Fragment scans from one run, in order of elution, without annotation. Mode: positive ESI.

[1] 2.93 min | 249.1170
Masse 86.099 Int. 92
Masse 129.072 Int. 45
Masse 135.082 Int. 25
Masse 151.067 Int. 28
Masse 159.081 Int. 100
Masse 161.102 Int. 36
Masse 171.081 Int. 38
Masse 175.076 Int. 27
Masse 187.072 Int. 26
Masse 189.087 Int. 33
Masse 199.083 Int. 37
Masse 200.079 Int. 33
Masse 205.060 Int. 26
Masse 231.139 Int. 29
Masse 233.127 Int. 26
Masse 234.090 Int. 31
Masse 236.064 Int. 45
Masse 242.123 Int. 45

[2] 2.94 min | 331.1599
Masse 121.099 Int. 31
Masse 151.077 Int. 76
Masse 155.108 Int. 30
Masse 157.065 Int. 32
Masse 189.091 Int. 50
Masse 195.088 Int. 34
Masse 220.088 Int. 30
Masse 237.091 Int. 35
Masse 255.101 Int. 43
Masse 281.117 Int. 42
Masse 287.126 Int. 100
Masse 295.189 Int. 31
Masse 301.131 Int. 40
Masse 302.141 Int. 31
Masse 311.100 Int. 69
Masse 312.135 Int. 33
Masse 313.150 Int. 43
Masse 329.218 Int. 35

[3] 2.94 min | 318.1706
Masse 85.065 Int. 62
Masse 97.046 Int. 61
Masse 111.043 Int. 63
Masse 151.040 Int. 62
Masse 189.053 Int. 58
Masse 191.105 Int. 56
Masse 193.166 Int. 100
Masse 211.019 Int. 70
Masse 230.124 Int. 69
Masse 234.168 Int. 62
Masse 242.110 Int. 55
Masse 247.083 Int. 58
Masse 280.137 Int. 58
Masse 287.081 Int. 65
Masse 297.099 Int. 56
Masse 298.145 Int. 55
Masse 305.095 Int. 56
Masse 316.147 Int. 56

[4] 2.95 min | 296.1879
Masse 89.063 Int. 84
Masse 102.068 Int. 30
Masse 119.085 Int. 26
Masse 133.087 Int. 100
Masse 139.050 Int. 32
Masse 142.095 Int. 25
Masse 151.036 Int. 55
Masse 155.099 Int. 39
Masse 177.114 Int. 39
Masse 181.054 Int. 43
Masse 199.128 Int. 29
Masse 207.137 Int. 26
Masse 209.087 Int. 24
Masse 211.147 Int. 28
Masse 237.115 Int. 26
Masse 267.085 Int. 25
Masse 277.170 Int. 29
Masse 279.143 Int. 41

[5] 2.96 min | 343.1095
Masse 140.048 Int. 4
Masse 145.049 Int. 3
Masse 153.054 Int. 4
Masse 155.070 Int. 4
Masse 181.051 Int. 100
Masse 182.054 Int. 13
Masse 199.060 Int. 11
Masse 325.093 Int. 11

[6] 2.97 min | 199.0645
Masse 107.082 Int. 24
Masse 121.024 Int. 21
Masse 123.045 Int. 36
Masse 125.095 Int. 25
Masse 131.007 Int. 21
Masse 140.048 Int. 100
Masse 141.046 Int. 36
Masse 153.067 Int. 20
Masse 155.103 Int. 24
Masse 166.049 Int. 23
Masse 167.033 Int. 22
Masse 173.119 Int. 25
Masse 175.065 Int. 21
Masse 178.074 Int. 22
Masse 181.048 Int. 40
Masse 187.068 Int. 24
Masse 188.091 Int. 24
Masse 196.070 Int. 27

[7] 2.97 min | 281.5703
Masse 109.035 Int. 31
Masse 121.031 Int. 33
Masse 137.094 Int. 32
Masse 151.109 Int. 48
Masse 163.979 Int. 57
Masse 176.088 Int. 34
Masse 181.052 Int. 100
Masse 183.106 Int. 32
Masse 201.008 Int. 55
Masse 225.080 Int. 30
Masse 227.127 Int. 74
Masse 237.030 Int. 53
Masse 245.138 Int. 39
Masse 252.121 Int. 40
Masse 259.128 Int. 34
Masse 269.094 Int. 31
Masse 270.057 Int. 88
Masse 272.051 Int. 34

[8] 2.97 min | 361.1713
Masse 131.051 Int. 45
Masse 151.077 Int. 44
Masse 153.054 Int. 47
Masse 160.057 Int. 43
Masse 167.071 Int. 100
Masse 175.073 Int. 47
Masse 181.049 Int. 47
Masse 181.089 Int. 69
Masse 249.113 Int. 44
Masse 263.085 Int. 43
Masse 267.072 Int. 53
Masse 296.134 Int. 44
Masse 316.126 Int. 45
Masse 317.141 Int. 55
Masse 331.154 Int. 56
Masse 344.166 Int. 50
Masse 345.134 Int. 44
Masse 359.167 Int. 80

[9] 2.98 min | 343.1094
Masse 135.079 Int. 7
Masse 137.062 Int. 10
Masse 177.061 Int. 6
Masse 181.051 Int. 100
Masse 182.053 Int. 11
Masse 197.101 Int. 7
Masse 199.063 Int. 8
Masse 219.095 Int. 7
Masse 237.090 Int. 17
Masse 277.085 Int. 10
Masse 279.100 Int. 17
Masse 280.104 Int. 8
Masse 285.111 Int. 9
Masse 297.112 Int. 31
Masse 298.115 Int. 9
Masse 325.094 Int. 20
Masse 325.195 Int. 9
Masse 341.185 Int. 20

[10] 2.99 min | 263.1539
Masse 97.101 Int. 35
Masse 107.086 Int. 14
Masse 113.061 Int. 8
Masse 125.098 Int. 25
Masse 171.102 Int. 45
Masse 174.068 Int. 7
Masse 185.095 Int. 9
Masse 189.111 Int. 35
Masse 209.154 Int. 11
Masse 227.129 Int. 72
Masse 227.164 Int. 13
Masse 227.172 Int. 11
Masse 228.132 Int. 16
Masse 243.142 Int. 8
Masse 245.030 Int. 7
Masse 245.138 Int. 100
Masse 246.142 Int. 31
Masse 247.130 Int. 10

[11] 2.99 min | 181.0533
Masse 121.101 Int. 6
Masse 132.998 Int. 6
Masse 135.060 Int. 6
Masse 138.044 Int. 8
Masse 139.072 Int. 7
Masse 141.032 Int. 6
Masse 142.083 Int. 8
Masse 144.052 Int. 6
Masse 150.064 Int. 9
Masse 151.065 Int. 7
Masse 153.058 Int. 15
Masse 154.170 Int. 6
Masse 160.047 Int. 7
Masse 161.061 Int. 7
Masse 167.071 Int. 7
Masse 171.065 Int. 10
Masse 174.084 Int. 7
Masse 181.051 Int. 100

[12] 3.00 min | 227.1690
Masse 93.069 Int. 12
Masse 99.044 Int. 17
Masse 99.084 Int. 15
Masse 109.063 Int. 18
Masse 109.101 Int. 43
Masse 123.082 Int. 35
Masse 124.087 Int. 12
Masse 125.099 Int. 16
Masse 127.113 Int. 52
Masse 133.103 Int. 13
Masse 135.082 Int. 12
Masse 139.109 Int. 13
Masse 151.114 Int. 19
Masse 163.153 Int. 13
Masse 191.142 Int. 25
Masse 209.154 Int. 92
Masse 210.154 Int. 16
Masse 227.166 Int. 100

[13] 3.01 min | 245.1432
Masse 95.051 Int. 73
Masse 109.106 Int. 64
Masse 130.065 Int. 57
Masse 151.075 Int. 100
Masse 157.057 Int. 62
Masse 163.113 Int. 64
Masse 167.066 Int. 61
Masse 172.099 Int. 64
Masse 176.043 Int. 63
Masse 180.178 Int. 83
Masse 193.102 Int. 69
Masse 209.118 Int. 64
Masse 210.032 Int. 65
Masse 215.080 Int. 58
Masse 227.122 Int. 91
Masse 228.166 Int. 66
Masse 235.126 Int. 60
Masse 237.104 Int. 67

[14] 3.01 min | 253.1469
Masse 89.054 Int. 9
Masse 101.061 Int. 9
Masse 114.063 Int. 8
Masse 125.092 Int. 9
Masse 139.122 Int. 8
Masse 143.036 Int. 8
Masse 145.105 Int. 11
Masse 195.107 Int. 8
Masse 196.056 Int. 8
Masse 209.120 Int. 8
Masse 212.029 Int. 8
Masse 212.119 Int. 8
Masse 217.131 Int. 10
Masse 235.094 Int. 17
Masse 236.149 Int. 9
Masse 237.166 Int. 11
Masse 238.098 Int. 9
Masse 253.144 Int. 100

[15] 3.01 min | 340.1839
Masse 109.029 Int. 7
Masse 119.003 Int. 7
Masse 123.082 Int. 11
Masse 163.052 Int. 7
Masse 167.067 Int. 6
Masse 181.052 Int. 40
Masse 200.050 Int. 7
Masse 206.093 Int. 8
Masse 216.080 Int. 7
Masse 226.108 Int. 7
Masse 261.110 Int. 7
Masse 268.159 Int. 7
Masse 281.101 Int. 6
Masse 285.122 Int. 6
Masse 322.194 Int. 7
Masse 323.199 Int. 9
Masse 329.135 Int. 7
Masse 340.179 Int. 100

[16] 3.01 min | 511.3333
Masse 167.069 Int. 7
Masse 181.051 Int. 32
Masse 182.057 Int. 13
Masse 199.061 Int. 12
Masse 259.088 Int. 7
Masse 265.141 Int. 7
Masse 267.158 Int. 100
Masse 267.194 Int. 7
Masse 268.159 Int. 13
Masse 269.143 Int. 6
Masse 271.100 Int. 8
Masse 295.078 Int. 8
Masse 315.121 Int. 7
Masse 325.093 Int. 11
Masse 343.105 Int. 11
Masse 463.185 Int. 6
Masse 509.174 Int. 6
Masse 509.282 Int. 10

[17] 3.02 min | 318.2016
Masse 89.060 Int. 41
Masse 102.065 Int. 34
Masse 102.076 Int. 41
Masse 107.047 Int. 38
Masse 124.080 Int. 69
Masse 133.085 Int. 57
Masse 155.103 Int. 37
Masse 168.106 Int. 32
Masse 177.064 Int. 32
Masse 177.112 Int. 100
Masse 181.052 Int. 63
Masse 193.102 Int. 34
Masse 204.118 Int. 31
Masse 246.154 Int. 37
Masse 285.067 Int. 32
Masse 299.147 Int. 45
Masse 316.154 Int. 33
Masse 318.201 Int. 44

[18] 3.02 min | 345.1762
Masse 131.048 Int. 8
Masse 133.065 Int. 20
Masse 135.082 Int. 5
Masse 137.061 Int. 100
Masse 138.062 Int. 10
Masse 147.080 Int. 5
Masse 151.077 Int. 12
Masse 163.076 Int. 51
Masse 164.079 Int. 6
Masse 177.091 Int. 6
Masse 181.050 Int. 21
Masse 182.050 Int. 6
Masse 189.092 Int. 6
Masse 263.111 Int. 5
Masse 295.133 Int. 21
Masse 296.140 Int. 8
Masse 327.160 Int. 31
Masse 328.160 Int. 14

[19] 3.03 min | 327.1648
Masse 131.051 Int. 17
Masse 133.062 Int. 39
Masse 137.061 Int. 100
Masse 145.067 Int. 17
Masse 149.060 Int. 25
Masse 151.079 Int. 41
Masse 163.076 Int. 62
Masse 177.088 Int. 16
Masse 181.050 Int. 18
Masse 182.053 Int. 14
Masse 203.109 Int. 14
Masse 205.124 Int. 13
Masse 207.067 Int. 15
Masse 243.106 Int. 13
Masse 295.132 Int. 70
Masse 311.187 Int. 16
Masse 325.202 Int. 24
Masse 327.161 Int. 97

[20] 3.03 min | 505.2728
Masse 107.086 Int. 4
Masse 109.100 Int. 9
Masse 119.087 Int. 7
Masse 123.080 Int. 4
Masse 135.117 Int. 13
Masse 136.120 Int. 5
Masse 137.058 Int. 4
Masse 175.150 Int. 11
Masse 193.160 Int. 36
Masse 209.155 Int. 6
Masse 211.171 Int. 100
Masse 212.175 Int. 12
Masse 213.183 Int. 5
Masse 275.127 Int. 4
Masse 305.140 Int. 4
Masse 373.224 Int. 12
Masse 374.225 Int. 7
Masse 505.266 Int. 4

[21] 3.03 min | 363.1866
Masse 105.068 Int. 7
Masse 133.065 Int. 23
Masse 134.069 Int. 7
Masse 137.061 Int. 100
Masse 138.063 Int. 17
Masse 149.060 Int. 10
Masse 151.075 Int. 10
Masse 163.075 Int. 41
Masse 164.081 Int. 11
Masse 167.073 Int. 7
Masse 171.082 Int. 8
Masse 181.048 Int. 7
Masse 189.092 Int. 8
Masse 203.108 Int. 19
Masse 263.107 Int. 11
Masse 295.135 Int. 29
Masse 327.160 Int. 43
Masse 328.164 Int. 7

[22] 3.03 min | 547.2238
Masse 107.088 Int. 3
Masse 133.085 Int. 3
Masse 137.058 Int. 5
Masse 167.074 Int. 5
Masse 181.054 Int. 5
Masse 227.126 Int. 4
Masse 321.126 Int. 4
Masse 339.137 Int. 5
Masse 349.172 Int. 3
Masse 350.184 Int. 4
Masse 388.189 Int. 3
Masse 427.181 Int. 3
Masse 440.758 Int. 3
Masse 544.197 Int. 4
Masse 544.704 Int. 8
Masse 545.215 Int. 5
Masse 545.266 Int. 4
Masse 547.216 Int. 100

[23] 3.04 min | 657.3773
Masse 151.038 Int. 42
Masse 165.068 Int. 29
Masse 181.051 Int. 100
Masse 209.158 Int. 57
Masse 297.121 Int. 43
Masse 319.148 Int. 28
Masse 321.681 Int. 26
Masse 328.219 Int. 30
Masse 339.181 Int. 35
Masse 345.166 Int. 34
Masse 353.198 Int. 38
Masse 355.136 Int. 26
Masse 369.228 Int. 51
Masse 393.192 Int. 52
Masse 401.152 Int. 34
Masse 495.130 Int. 26
Masse 563.184 Int. 30
Masse 655.330 Int. 51

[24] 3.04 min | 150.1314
Masse 86.992 Int. 2
Masse 104.009 Int. 2
Masse 105.038 Int. 3
Masse 106.026 Int. 4
Masse 115.964 Int. 3
Masse 119.049 Int. 4
Masse 123.078 Int. 3
Masse 123.120 Int. 2
Masse 127.028 Int. 4
Masse 128.018 Int. 4
Masse 129.039 Int. 3
Masse 132.008 Int. 4
Masse 134.093 Int. 1
Masse 135.105 Int. 3
Masse 139.865 Int. 4
Masse 150.129 Int. 100

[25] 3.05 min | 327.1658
Masse 97.065 Int. 30
Masse 107.049 Int. 30
Masse 133.066 Int. 45
Masse 137.064 Int. 30
Masse 151.078 Int. 28
Masse 153.095 Int. 39
Masse 155.102 Int. 32
Masse 163.074 Int. 83
Masse 205.123 Int. 30
Masse 229.080 Int. 24
Masse 237.144 Int. 27
Masse 306.163 Int. 25
Masse 309.171 Int. 29
Masse 309.212 Int. 42
Masse 310.204 Int. 29
Masse 311.182 Int. 31
Masse 325.194 Int. 26
Masse 327.163 Int. 100

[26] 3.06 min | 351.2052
Masse 89.062 Int. 88
Masse 133.086 Int. 58
Masse 144.081 Int. 41
Masse 166.090 Int. 78
Masse 167.113 Int. 56
Masse 188.104 Int. 62
Masse 191.144 Int. 52
Masse 193.086 Int. 39
Masse 195.104 Int. 42
Masse 210.118 Int. 39
Masse 219.021 Int. 54
Masse 238.051 Int. 41
Masse 273.077 Int. 100
Masse 319.080 Int. 81
Masse 320.068 Int. 42
Masse 328.083 Int. 65
Masse 330.086 Int. 61
Masse 333.152 Int. 64

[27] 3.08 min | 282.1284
Masse 97.102 Int. 46
Masse 119.088 Int. 33
Masse 121.071 Int. 42
Masse 125.096 Int. 78
Masse 171.100 Int. 86
Masse 183.056 Int. 31
Masse 189.112 Int. 38
Masse 197.072 Int. 33
Masse 209.051 Int. 97
Masse 227.061 Int. 73
Masse 227.126 Int. 86
Masse 228.134 Int. 57
Masse 236.101 Int. 35
Masse 245.067 Int. 91
Masse 245.136 Int. 85
Masse 246.142 Int. 43
Masse 248.142 Int. 36
Masse 282.127 Int. 100

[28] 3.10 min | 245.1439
Masse 97.101 Int. 83
Masse 107.083 Int. 32
Masse 125.097 Int. 84
Masse 171.041 Int. 50
Masse 171.101 Int. 79
Masse 173.047 Int. 32
Masse 184.048 Int. 25
Masse 187.079 Int. 32
Masse 189.113 Int. 47
Masse 190.110 Int. 33
Masse 199.057 Int. 29
Masse 200.045 Int. 24
Masse 210.066 Int. 25
Masse 223.069 Int. 29
Masse 227.093 Int. 80
Masse 227.129 Int. 100
Masse 229.094 Int. 46
Masse 229.143 Int. 50

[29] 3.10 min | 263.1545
Masse 97.102 Int. 16
Masse 98.105 Int. 9
Masse 125.096 Int. 32
Masse 153.092 Int. 9
Masse 171.104 Int. 44
Masse 172.104 Int. 7
Masse 173.060 Int. 47
Masse 189.051 Int. 8
Masse 189.114 Int. 27
Masse 190.061 Int. 28
Masse 203.070 Int. 11
Masse 205.086 Int. 83
Masse 217.088 Int. 29
Masse 227.128 Int. 86
Masse 228.133 Int. 17
Masse 235.095 Int. 22
Masse 245.139 Int. 100
Masse 246.143 Int. 17

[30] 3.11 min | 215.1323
Masse 85.071 Int. 17
Masse 109.099 Int. 22
Masse 120.094 Int. 21
Masse 123.080 Int. 36
Masse 124.089 Int. 18
Masse 125.089 Int. 25
Masse 132.057 Int. 18
Masse 133.068 Int. 25
Masse 151.075 Int. 100
Masse 152.064 Int. 21
Masse 169.094 Int. 36
Masse 174.058 Int. 20
Masse 187.134 Int. 19
Masse 192.085 Int. 19
Masse 197.119 Int. 83
Masse 198.121 Int. 28
Masse 207.080 Int. 21
Masse 215.131 Int. 62

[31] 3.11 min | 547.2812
Masse 167.071 Int. 65
Masse 225.121 Int. 32
Masse 265.145 Int. 52
Masse 267.153 Int. 37
Masse 285.130 Int. 100
Masse 291.162 Int. 36
Masse 301.106 Int. 47
Masse 307.153 Int. 73
Masse 308.154 Int. 32
Masse 323.137 Int. 48
Masse 339.233 Int. 35
Masse 368.140 Int. 31
Masse 372.160 Int. 32
Masse 424.158 Int. 40
Masse 474.193 Int. 31
Masse 476.666 Int. 40
Masse 545.230 Int. 31
Masse 545.271 Int. 37

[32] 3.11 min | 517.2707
Masse 167.065 Int. 16
Masse 180.114 Int. 16
Masse 205.083 Int. 25
Masse 209.052 Int. 17
Masse 211.098 Int. 21
Masse 232.221 Int. 18
Masse 279.155 Int. 25
Masse 283.157 Int. 50
Masse 285.134 Int. 100
Masse 295.150 Int. 20
Masse 317.195 Int. 22
Masse 325.145 Int. 17
Masse 363.166 Int. 22
Masse 428.193 Int. 19
Masse 445.160 Int. 17
Masse 450.225 Int. 25
Masse 467.129 Int. 16
Masse 479.303 Int. 17

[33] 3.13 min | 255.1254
Masse 87.046 Int. 78
Masse 89.059 Int. 84
Masse 111.049 Int. 72
Masse 125.060 Int. 84
Masse 125.096 Int. 72
Masse 133.101 Int. 76
Masse 138.044 Int. 73
Masse 147.085 Int. 74
Masse 157.125 Int. 76
Masse 162.207 Int. 84
Masse 181.013 Int. 87
Masse 181.093 Int. 72
Masse 182.088 Int. 100
Masse 193.081 Int. 75
Masse 211.132 Int. 72
Masse 224.086 Int. 66
Masse 228.054 Int. 74
Masse 243.102 Int. 75

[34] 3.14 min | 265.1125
Masse 139.082 Int. 12
Masse 143.001 Int. 11
Masse 145.065 Int. 30
Masse 173.061 Int. 46
Masse 174.062 Int. 25
Masse 175.012 Int. 12
Masse 190.063 Int. 27
Masse 190.092 Int. 19
Masse 205.088 Int. 100
Masse 207.144 Int. 16
Masse 208.058 Int. 12
Masse 209.118 Int. 30
Masse 217.083 Int. 29
Masse 218.098 Int. 12
Masse 223.098 Int. 14
Masse 235.100 Int. 17
Masse 249.148 Int. 17
Masse 249.191 Int. 17

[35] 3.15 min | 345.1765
Masse 131.048 Int. 10
Masse 137.061 Int. 40
Masse 151.078 Int. 17
Masse 163.076 Int. 43
Masse 164.079 Int. 13
Masse 170.155 Int. 12
Masse 177.092 Int. 100
Masse 178.096 Int. 12
Masse 179.103 Int. 6
Masse 181.056 Int. 13
Masse 195.104 Int. 12
Masse 196.104 Int. 12
Masse 221.119 Int. 34
Masse 229.092 Int. 7
Masse 249.072 Int. 7
Masse 299.131 Int. 8
Masse 311.133 Int. 8
Masse 343.167 Int. 16

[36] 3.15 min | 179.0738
Masse 103.057 Int. 5
Masse 119.049 Int. 7
Masse 128.044 Int. 6
Masse 132.004 Int. 7
Masse 133.065 Int. 6
Masse 138.918 Int. 7
Masse 139.110 Int. 6
Masse 146.042 Int. 12
Masse 147.044 Int. 39
Masse 148.052 Int. 15
Masse 151.070 Int. 6
Masse 159.047 Int. 7
Masse 161.061 Int. 43
Masse 164.052 Int. 7
Masse 166.070 Int. 6
Masse 168.053 Int. 13
Masse 169.037 Int. 7
Masse 179.071 Int. 100

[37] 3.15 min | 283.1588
Masse 95.085 Int. 36
Masse 98.975 Int. 31
Masse 99.045 Int. 47
Masse 111.082 Int. 43
Masse 117.075 Int. 33
Masse 135.123 Int. 34
Masse 137.064 Int. 33
Masse 143.071 Int. 43
Masse 161.099 Int. 30
Masse 165.094 Int. 58
Masse 183.105 Int. 100
Masse 207.101 Int. 76
Masse 208.081 Int. 32
Masse 243.091 Int. 44
Masse 250.090 Int. 34
Masse 264.117 Int. 31
Masse 265.151 Int. 55
Masse 266.100 Int. 32

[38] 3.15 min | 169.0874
Masse 81.067 Int. 49
Masse 95.054 Int. 42
Masse 123.085 Int. 51
Masse 125.065 Int. 61
Masse 126.983 Int. 40
Masse 127.120 Int. 47
Masse 128.022 Int. 50
Masse 136.045 Int. 48
Masse 141.091 Int. 55
Masse 141.972 Int. 15
Masse 141.998 Int. 37
Masse 147.049 Int. 52
Masse 148.032 Int. 9
Masse 151.076 Int. 100
Masse 158.059 Int. 52
Masse 159.062 Int. 39
Masse 159.082 Int. 45
Masse 161.131 Int. 11

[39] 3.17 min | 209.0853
Masse 91.056 Int. 3
Masse 98.984 Int. 4
Masse 107.049 Int. 3
Masse 121.065 Int. 7
Masse 131.048 Int. 3
Masse 145.031 Int. 5
Masse 146.033 Int. 3
Masse 149.062 Int. 7
Masse 153.086 Int. 3
Masse 164.048 Int. 4
Masse 177.055 Int. 22
Masse 178.058 Int. 6
Masse 181.086 Int. 3
Masse 191.072 Int. 15
Masse 192.080 Int. 3
Masse 193.158 Int. 2
Masse 194.055 Int. 2
Masse 209.082 Int. 100

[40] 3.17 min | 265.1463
Masse 126.099 Int. 15
Masse 145.063 Int. 20
Masse 173.061 Int. 22
Masse 174.070 Int. 17
Masse 185.117 Int. 17
Masse 187.096 Int. 13
Masse 190.064 Int. 23
Masse 203.069 Int. 21
Masse 205.052 Int. 13
Masse 205.087 Int. 100
Masse 207.147 Int. 13
Masse 209.117 Int. 14
Masse 217.087 Int. 20
Masse 223.098 Int. 29
Masse 231.136 Int. 13
Masse 235.098 Int. 17
Masse 249.116 Int. 27
Masse 257.120 Int. 13

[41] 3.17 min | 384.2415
Masse 89.061 Int. 48
Masse 99.045 Int. 42
Masse 102.067 Int. 35
Masse 124.083 Int. 36
Masse 133.086 Int. 100
Masse 146.097 Int. 57
Masse 155.102 Int. 44
Masse 164.083 Int. 48
Masse 177.111 Int. 50
Masse 199.094 Int. 32
Masse 222.139 Int. 44
Masse 243.154 Int. 76
Masse 273.119 Int. 31
Masse 362.719 Int. 33
Masse 365.199 Int. 49
Masse 382.192 Int. 36
Masse 382.207 Int. 40
Masse 382.218 Int. 43

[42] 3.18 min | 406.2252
Masse 99.047 Int. 77
Masse 123.045 Int. 78
Masse 133.090 Int. 80
Masse 147.082 Int. 60
Masse 163.079 Int. 87
Masse 166.098 Int. 62
Masse 167.070 Int. 91
Masse 171.109 Int. 71
Masse 183.029 Int. 67
Masse 242.114 Int. 59
Masse 243.152 Int. 59
Masse 263.125 Int. 59
Masse 287.074 Int. 60
Masse 318.164 Int. 61
Masse 328.145 Int. 76
Masse 389.107 Int. 64
Masse 391.210 Int. 100
Masse 391.246 Int. 62

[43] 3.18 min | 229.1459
Masse 109.102 Int. 9
Masse 119.087 Int. 9
Masse 123.113 Int. 8
Masse 135.088 Int. 10
Masse 155.068 Int. 9
Masse 155.102 Int. 13
Masse 171.102 Int. 9
Masse 173.132 Int. 9
Masse 179.034 Int. 10
Masse 181.101 Int. 9
Masse 189.107 Int. 9
Masse 208.035 Int. 9
Masse 208.055 Int. 9
Masse 208.084 Int. 23
Masse 217.061 Int. 9
Masse 217.091 Int. 29
Masse 227.061 Int. 22
Masse 229.142 Int. 100

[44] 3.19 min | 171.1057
Masse 83.051 Int. 3
Masse 83.086 Int. 13
Masse 93.070 Int. 4
Masse 97.102 Int. 64
Masse 98.103 Int. 5
Masse 101.099 Int. 5
Masse 107.087 Int. 13
Masse 125.098 Int. 100
Masse 126.101 Int. 9
Masse 135.081 Int. 4
Masse 143.107 Int. 11
Masse 153.092 Int. 12
Masse 171.102 Int. 26

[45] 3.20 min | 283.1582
Masse 81.071 Int. 14
Masse 95.049 Int. 17
Masse 99.044 Int. 33
Masse 99.082 Int. 14
Masse 101.061 Int. 14
Masse 165.089 Int. 23
Masse 173.090 Int. 14
Masse 177.093 Int. 16
Masse 178.154 Int. 17
Masse 179.078 Int. 15
Masse 183.104 Int. 39
Masse 187.109 Int. 16
Masse 188.003 Int. 16
Masse 199.105 Int. 18
Masse 209.052 Int. 14
Masse 261.032 Int. 14
Masse 266.132 Int. 14
Masse 283.154 Int. 100

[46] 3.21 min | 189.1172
Masse 97.102 Int. 22
Masse 107.086 Int. 6
Masse 125.097 Int. 46
Masse 126.100 Int. 4
Masse 135.083 Int. 5
Masse 143.108 Int. 6
Masse 153.091 Int. 4
Masse 171.103 Int. 100
Masse 172.106 Int. 20
Masse 189.114 Int. 88

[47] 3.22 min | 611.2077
Masse 129.056 Int. 15
Masse 147.068 Int. 8
Masse 153.020 Int. 7
Masse 177.055 Int. 13
Masse 195.030 Int. 7
Masse 233.078 Int. 12
Masse 263.055 Int. 6
Masse 301.068 Int. 8
Masse 303.087 Int. 100
Masse 304.091 Int. 21
Masse 345.101 Int. 6
Masse 369.094 Int. 5
Masse 413.119 Int. 6
Masse 421.185 Int. 7
Masse 431.136 Int. 6
Masse 449.146 Int. 14
Masse 465.143 Int. 15
Masse 466.149 Int. 8

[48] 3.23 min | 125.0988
Masse 81.068 Int. 20
Masse 84.966 Int. 9
Masse 91.071 Int. 19
Masse 93.028 Int. 22
Masse 97.103 Int. 22
Masse 105.038 Int. 23
Masse 105.065 Int. 19
Masse 107.086 Int. 14
Masse 125.095 Int. 100

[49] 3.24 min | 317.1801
Masse 107.050 Int. 100
Masse 108.054 Int. 8
Masse 121.065 Int. 8
Masse 125.103 Int. 7
Masse 133.067 Int. 20
Masse 133.106 Int. 6
Masse 153.058 Int. 6
Masse 167.037 Int. 6
Masse 173.097 Int. 12
Masse 176.116 Int. 10
Masse 187.112 Int. 48
Masse 188.118 Int. 12
Masse 209.090 Int. 7
Masse 220.109 Int. 8
Masse 229.146 Int. 6
Masse 269.093 Int. 7
Masse 281.154 Int. 23
Masse 282.158 Int. 7

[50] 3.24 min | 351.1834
Masse 107.049 Int. 46
Masse 111.077 Int. 39
Masse 147.041 Int. 38
Masse 174.073 Int. 43
Masse 181.085 Int. 38
Masse 189.025 Int. 40
Masse 213.087 Int. 37
Masse 227.087 Int. 59
Masse 237.116 Int. 38
Masse 257.084 Int. 57
Masse 263.167 Int. 39
Masse 268.097 Int. 70
Masse 293.128 Int. 40
Masse 333.175 Int. 54
Masse 335.225 Int. 44
Masse 349.164 Int. 50
Masse 349.169 Int. 51
Masse 349.196 Int. 100

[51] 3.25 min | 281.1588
Masse 107.050 Int. 63
Masse 114.054 Int. 13
Masse 123.051 Int. 14
Masse 126.108 Int. 14
Masse 133.062 Int. 30
Masse 147.079 Int. 21
Masse 148.088 Int. 15
Masse 149.029 Int. 14
Masse 165.095 Int. 16
Masse 181.053 Int. 21
Masse 187.110 Int. 23
Masse 187.141 Int. 20
Masse 190.094 Int. 24
Masse 208.086 Int. 22
Masse 251.116 Int. 15
Masse 258.177 Int. 17
Masse 268.099 Int. 100
Masse 281.156 Int. 60

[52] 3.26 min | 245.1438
Masse 107.054 Int. 24
Masse 109.102 Int. 26
Masse 117.072 Int. 16
Masse 121.103 Int. 27
Masse 125.072 Int. 22
Masse 135.117 Int. 18
Masse 139.112 Int. 19
Masse 153.063 Int. 19
Masse 155.107 Int. 18
Masse 163.113 Int. 35
Masse 165.090 Int. 25
Masse 173.098 Int. 24
Masse 181.123 Int. 28
Masse 185.121 Int. 23
Masse 209.118 Int. 100
Masse 210.125 Int. 24
Masse 227.126 Int. 99
Masse 229.145 Int. 17

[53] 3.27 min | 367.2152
Masse 139.076 Int. 11
Masse 209.088 Int. 8
Masse 209.124 Int. 9
Masse 213.132 Int. 7
Masse 230.102 Int. 7
Masse 238.110 Int. 8
Masse 251.133 Int. 8
Masse 284.087 Int. 9
Masse 291.155 Int. 8
Masse 303.170 Int. 8
Masse 318.835 Int. 7
Masse 330.167 Int. 7
Masse 331.192 Int. 12
Masse 333.106 Int. 7
Masse 349.197 Int. 17
Masse 358.107 Int. 7
Masse 365.196 Int. 44
Masse 367.210 Int. 100

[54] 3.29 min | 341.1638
Masse 107.047 Int. 5
Masse 139.040 Int. 4
Masse 153.092 Int. 5
Masse 181.049 Int. 25
Masse 203.149 Int. 6
Masse 219.065 Int. 4
Masse 219.151 Int. 4
Masse 252.127 Int. 5
Masse 261.072 Int. 4
Masse 267.158 Int. 6
Masse 270.151 Int. 5
Masse 295.166 Int. 4
Masse 305.098 Int. 4
Masse 325.108 Int. 5
Masse 325.204 Int. 5
Masse 326.242 Int. 7
Masse 339.174 Int. 8
Masse 341.160 Int. 100

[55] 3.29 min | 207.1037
Masse 109.101 Int. 9
Masse 119.032 Int. 7
Masse 121.062 Int. 9
Masse 145.047 Int. 10
Masse 155.088 Int. 7
Masse 163.105 Int. 8
Masse 164.062 Int. 18
Masse 175.083 Int. 8
Masse 177.053 Int. 8
Masse 179.066 Int. 8
Masse 181.096 Int. 9
Masse 187.082 Int. 8
Masse 191.072 Int. 9
Masse 191.105 Int. 13
Masse 195.059 Int. 7
Masse 197.069 Int. 9
Masse 205.126 Int. 9
Masse 207.101 Int. 100

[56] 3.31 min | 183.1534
Masse 156.139 Int. 95
Masse 157.141 Int. 9
Masse 183.150 Int. 100

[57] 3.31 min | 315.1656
Masse 105.071 Int. 5
Masse 107.050 Int. 100
Masse 108.055 Int. 10
Masse 121.064 Int. 6
Masse 133.065 Int. 76
Masse 134.070 Int. 10
Masse 147.082 Int. 5
Masse 149.059 Int. 12
Masse 156.069 Int. 3
Masse 177.094 Int. 13
Masse 191.108 Int. 12
Masse 207.134 Int. 3
Masse 279.139 Int. 7
Masse 297.147 Int. 16
Masse 298.148 Int. 3
Masse 299.181 Int. 4
Masse 313.157 Int. 5
Masse 315.165 Int. 4

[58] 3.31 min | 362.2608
Masse 95.088 Int. 11
Masse 109.101 Int. 13
Masse 125.096 Int. 8
Masse 137.061 Int. 19
Masse 156.141 Int. 16
Masse 163.076 Int. 9
Masse 165.058 Int. 7
Masse 183.148 Int. 12
Masse 215.181 Int. 7
Masse 233.191 Int. 7
Masse 251.200 Int. 18
Masse 252.204 Int. 14
Masse 308.222 Int. 24
Masse 309.227 Int. 7
Masse 326.232 Int. 100
Masse 327.236 Int. 11
Masse 344.244 Int. 13
Masse 362.256 Int. 9

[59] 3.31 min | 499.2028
Masse 151.039 Int. 68
Masse 151.065 Int. 58
Masse 181.051 Int. 100
Masse 185.080 Int. 66
Masse 219.021 Int. 65
Masse 227.126 Int. 55
Masse 229.057 Int. 52
Masse 237.147 Int. 56
Masse 267.146 Int. 74
Masse 319.156 Int. 70
Masse 383.061 Int. 52
Masse 397.188 Int. 50
Masse 411.143 Int. 50
Masse 423.195 Int. 50
Masse 463.291 Int. 65
Masse 488.184 Int. 50
Masse 496.756 Int. 63
Masse 497.316 Int. 70

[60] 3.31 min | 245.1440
Masse 107.088 Int. 4
Masse 121.101 Int. 12
Masse 135.139 Int. 4
Masse 137.057 Int. 4
Masse 139.112 Int. 6
Masse 140.076 Int. 5
Masse 145.103 Int. 4
Masse 163.112 Int. 4
Masse 167.115 Int. 4
Masse 178.120 Int. 11
Masse 181.123 Int. 6
Masse 186.084 Int. 5
Masse 205.132 Int. 100
Masse 206.134 Int. 5
Masse 209.116 Int. 4
Masse 213.074 Int. 4
Masse 227.129 Int. 17
Masse 233.140 Int. 4

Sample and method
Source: Homo sapiens
Mass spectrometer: maXis
Run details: material: phone surface swab; time: 4 months after first collection (Time2); method: maXis Impact, ESI positive; extract: ethanol-water (1:1)
Project: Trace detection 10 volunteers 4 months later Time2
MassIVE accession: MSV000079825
